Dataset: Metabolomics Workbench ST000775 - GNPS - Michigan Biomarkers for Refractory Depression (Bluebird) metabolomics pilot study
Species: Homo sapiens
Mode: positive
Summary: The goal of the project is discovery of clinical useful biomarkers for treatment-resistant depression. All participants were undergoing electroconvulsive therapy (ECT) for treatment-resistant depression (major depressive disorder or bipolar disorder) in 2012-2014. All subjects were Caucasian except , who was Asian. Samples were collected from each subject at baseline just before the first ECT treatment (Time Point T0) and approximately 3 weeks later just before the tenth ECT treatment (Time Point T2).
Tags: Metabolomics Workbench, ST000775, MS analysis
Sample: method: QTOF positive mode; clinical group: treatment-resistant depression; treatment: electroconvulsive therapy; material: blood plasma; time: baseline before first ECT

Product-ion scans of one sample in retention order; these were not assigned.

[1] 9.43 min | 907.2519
- ABUNDANT, >40%: 907.2538
- LOW ABUNDANCE, <10%: 59.0644; 184.0719; 207.0293; 221.0852; 222.0883; 281.0544; 282.0471; 282.0593; 295.1074; 341.0141; 342.0163; 355.0707; 356.0679; 429.0866; 430.0895; 463.3719; 503.1000; 504.0985; 575.5059; 577.5308; 578.5088; 579.5326; 589.4763; 591.4788; 591.5071; 601.5095; 601.5377; 603.5244; 606.4724; 615.4774; 615.5024; 633.4993; 634.5133; 871.7498; 890.2418

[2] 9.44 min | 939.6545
- ABUNDANT, >40%: 195.0364; 922.7513
- LESS ABUNDANT, 10-40%: 253.0918; 578.5211; 626.5140; 640.5065; 666.5128; 881.7213; 904.7346
- LOW ABUNDANCE, <10%: 116.9673; 309.2170; 429.3751; 565.4794; 575.5012; 576.4996; 577.5057; 577.5316; 592.4890; 602.5358; 618.5067; 618.5305; 621.4873; 623.5135; 624.4969; 625.5118; 628.5226; 639.4778; 642.4980; 651.5494; 652.5495; 665.5098; 668.5471; 745.6065; 745.6378; 794.6464; 854.6703

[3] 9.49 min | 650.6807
- ABUNDANT, >40%: 650.6776
- LESS ABUNDANT, 10-40%: 282.3149; 632.6614
- LOW ABUNDANCE, <10%: 264.2667; 268.2995; 282.2753; 296.3293; 300.3234; 368.3894; 382.4013; 614.6135; 615.5920; 632.6209; 633.6305; 648.5813

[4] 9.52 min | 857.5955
- ABUNDANT, >40%: 195.0359; 857.5906
- LOW ABUNDANCE, <10%: 59.0638; 116.9683; 134.9792; 152.9911; 184.0735; 663.5495; 685.5548; 687.5640; 761.4831; 762.4945; 774.5398; 792.5438; 822.5750; 840.6739

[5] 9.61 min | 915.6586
- ABUNDANT, >40%: 195.0357; 898.7465
- LESS ABUNDANT, 10-40%: 578.5197; 604.5331; 615.4966; 616.4985
- LOW ABUNDANCE, <10%: 116.9684; 277.2177; 569.4538; 570.4616; 576.5110; 577.5129; 577.5353; 591.5069; 592.4971; 594.5133; 594.5317; 595.4522; 596.4766; 600.5031; 601.5154; 602.5197; 603.5237; 603.5480; 613.4805; 614.4833; 617.5084; 618.5163; 628.5497; 641.5090; 642.5128; 721.4740; 769.6113; 880.7324; 912.7653; 912.8582

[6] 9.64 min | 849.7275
- ABUNDANT, >40%: 849.7242
- LOW ABUNDANCE, <10%: 59.0634; 100.1093; 491.4112; 493.4204; 494.4053; 520.4407; 522.4503; 536.4790; 547.4776; 550.4843; 551.4923; 552.4970; 564.4957; 566.5095; 573.4776; 575.4395; 575.5005; 576.4675; 576.4952; 576.5058; 577.5104; 578.4962; 595.4620; 602.5223; 604.5228; 724.3497; 743.6119; 791.6802; 832.6379; 832.6908; 845.6295; 845.6561; 845.6887; 846.9937

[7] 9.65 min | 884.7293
- ABUNDANT, >40%: 575.4979; 884.7303
- LESS ABUNDANT, 10-40%: 573.4824; 867.6985
- LOW ABUNDANCE, <10%: 59.0627; 184.0731; 195.0350; 257.1935; 311.2559; 313.2698; 337.2715; 339.2867; 495.4266; 549.4868; 571.4655; 575.6756; 577.5140; 585.4584; 587.4585; 589.4576; 593.4412; 597.4855; 599.5076; 600.4904; 601.5152; 611.4573; 613.4839; 625.5072; 701.5562; 831.6608; 849.6865

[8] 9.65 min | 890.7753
- ABUNDANT, >40%: 591.4940; 603.5300; 617.5096; 890.7676
- LESS ABUNDANT, 10-40%: 577.5154; 873.7458
- LOW ABUNDANCE, <10%: 279.2308; 545.4502; 569.4538; 571.4676; 575.5005; 579.5284; 589.4761; 593.5076; 595.4663; 619.5224; 645.4838; 747.6069; 887.9088

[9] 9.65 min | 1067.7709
- ABUNDANT, >40%: 195.0358; 1067.7676
- LOW ABUNDANCE, <10%: 116.9687; 134.9793; 184.0703; 237.0917; 507.3172; 604.5454; 639.4948; 769.6036; 796.6438; 873.6730; 873.7302; 873.7578; 895.6856; 895.7285; 968.7022; 1007.5627; 1049.9113

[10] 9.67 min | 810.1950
- ABUNDANT, >40%: 616.1733; 810.2036
- LESS ABUNDANT, 10-40%: 184.0729; 795.6369
- LOW ABUNDANCE, <10%: 495.4251; 498.1399; 515.3846; 517.4020; 517.4148; 523.4549; 541.4046; 551.5005; 552.4948; 572.1901; 577.5133; 578.4913; 578.5156; 578.5359; 579.5041; 580.5406; 750.5596; 751.5034; 751.5285; 775.6157; 792.7509

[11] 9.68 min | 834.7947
- ABUNDANT, >40%: 523.4683
- LESS ABUNDANT, 10-40%: 549.4818; 575.4984; 577.5131; 603.5312; 817.6814
- LOW ABUNDANCE, <10%: 59.0629; 184.0724; 259.2018; 285.2415; 313.2719; 521.4537; 535.4279; 547.4670; 551.4969; 561.4462; 589.4783; 605.5498; 799.6720

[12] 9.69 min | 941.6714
- ABUNDANT, >40%: 195.0354
- LESS ABUNDANT, 10-40%: 924.7590
- LOW ABUNDANCE, <10%: 116.9682; 134.9792; 311.2546; 429.3714; 430.3742; 577.5131; 578.4910; 578.5129; 595.4754; 596.4723; 597.4644; 601.5157; 603.5406; 604.5334; 617.5047; 619.5245; 620.5312; 621.4863; 622.4902; 627.5214; 639.5228; 641.5124; 642.4896; 642.5136; 644.5025; 650.5179; 668.5358; 669.4890; 795.6350; 796.6313; 821.6429; 906.7497; 923.7437; 924.6904
